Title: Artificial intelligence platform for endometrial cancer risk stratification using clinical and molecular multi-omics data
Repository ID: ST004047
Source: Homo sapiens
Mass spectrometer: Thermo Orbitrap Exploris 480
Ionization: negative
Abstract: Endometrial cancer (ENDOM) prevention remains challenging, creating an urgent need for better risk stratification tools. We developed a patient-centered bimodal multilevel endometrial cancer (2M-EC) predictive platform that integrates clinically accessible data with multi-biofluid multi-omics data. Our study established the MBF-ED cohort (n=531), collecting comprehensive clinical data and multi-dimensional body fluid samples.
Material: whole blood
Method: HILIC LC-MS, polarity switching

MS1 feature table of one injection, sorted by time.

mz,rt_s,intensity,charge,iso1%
1051.641,214,3.2e6,1,53
112.052,214,1.9e6,-,-
85.004,214,5.7e5,-,-
1049.629,215,4.1e6,1,53
462.299,215,4.1e6,1,25
480.345,215,2.4e6,-,-
883.534,215,1.5e6,1,52
307.073,215,1.0e6,-,-
259.076,215,9.2e5,-,-
492.309,215,8.4e5,-,-
220.101,215,6.3e5,-,-
635.316,215,6.1e5,-,-
567.388,215,5.2e5,-,-
1025.634,216,6.7e6,1,47
857.518,216,2.5e6,1,39
534.357,216,2.5e6,1,28
480.356,216,2.2e6,-,-
584.353,216,1.5e6,-,-
1000.644,216,5.1e5,-,-
608.393,216,1.5e6,-,-
628.361,216,1.4e6,1,32
133.051,216,1.4e6,-,-
976.643,216,7.2e5,-,-
271.228,216,4.5e5,-,-
224.086,217,2.6e6,-,-
101.024,217,2.6e6,-,-
223.076,217,1.1e6,-,-
604.297,217,1.1e6,-,-
713.416,217,7.0e5,-,-
1003.672,217,6.6e5,-,-
218.082,218,6.8e6,1,16
626.346,218,6.0e6,1,32
1053.663,218,4.5e6,-,-
585.357,218,1.1e6,-,-
859.532,218,8.7e5,-,-
436.283,218,5.7e6,1,23
285.207,218,2.7e6,1,26
532.340,218,1.9e6,-,-
1079.674,218,1.9e6,-,-
1081.692,218,1.9e6,-,-
515.288,218,1.7e6,-,-
606.377,218,1.5e6,-,-
523.305,218,1.4e6,-,-
437.268,218,8.4e5,-,-
1023.638,218,7.5e5,-,-
861.549,218,6.8e5,-,-
161.046,218,6.2e5,-,-
167.108,218,5.4e5,-,-
241.217,218,5.4e5,-,-
610.372,218,5.1e5,-,-
604.362,219,6.3e6,1,33
269.151,219,4.8e6,1,17
321.136,219,4.2e6,-,-
365.126,219,1.8e6,-,-
600.331,219,1.6e6,-,-
1105.738,219,1.3e6,-,-
305.249,219,1.2e6,-,-
760.440,219,1.2e6,-,-
521.289,219,1.1e6,-,-
997.623,219,6.0e5,-,-
494.326,220,6.6e6,1,41
568.362,220,6.4e6,1,33
1101.711,220,2.1e6,1,82
1099.694,220,1.5e6,1,67
269.249,220,7.9e5,-,-
245.140,220,5.8e5,-,-
565.362,220,5.5e5,-,-
597.236,220,4.9e5,-,-
564.331,220,2.1e6,1,39
557.301,220,2.0e6,-,-
566.347,220,1.5e6,-,-
1097.681,220,1.4e6,1,68
115.040,220,1.4e6,-,-
492.310,220,1.1e6,-,-
758.426,220,9.6e5,-,-
1050.627,220,9.1e5,-,-
608.357,220,8.4e5,-,-
224.069,221,5.5e6,-,-
1077.714,221,2.9e6,1,60
537.331,221,2.3e6,-,-
229.156,221,2.0e6,-,-
73.030,221,1.4e6,-,-
735.428,221,1.4e6,-,-
519.273,221,1.4e6,-,-
435.252,221,1.1e6,-,-
151.113,221,6.4e5,-,-
269.212,221,5.4e5,-,-
1073.681,222,6.2e6,1,72
495.273,222,5.6e6,1,25
526.293,222,5.4e6,1,37
409.236,222,2.5e6,1,22
999.642,222,1.2e6,-,-
322.139,222,7.0e5,-,-
568.394,222,6.4e5,-,-
1025.634,222,6.7e6,1,62
576.331,222,2.2e6,1,38
584.357,222,1.3e6,-,-
313.120,222,1.2e6,-,-
433.236,222,9.6e5,-,-
265.217,222,5.0e5,-,-
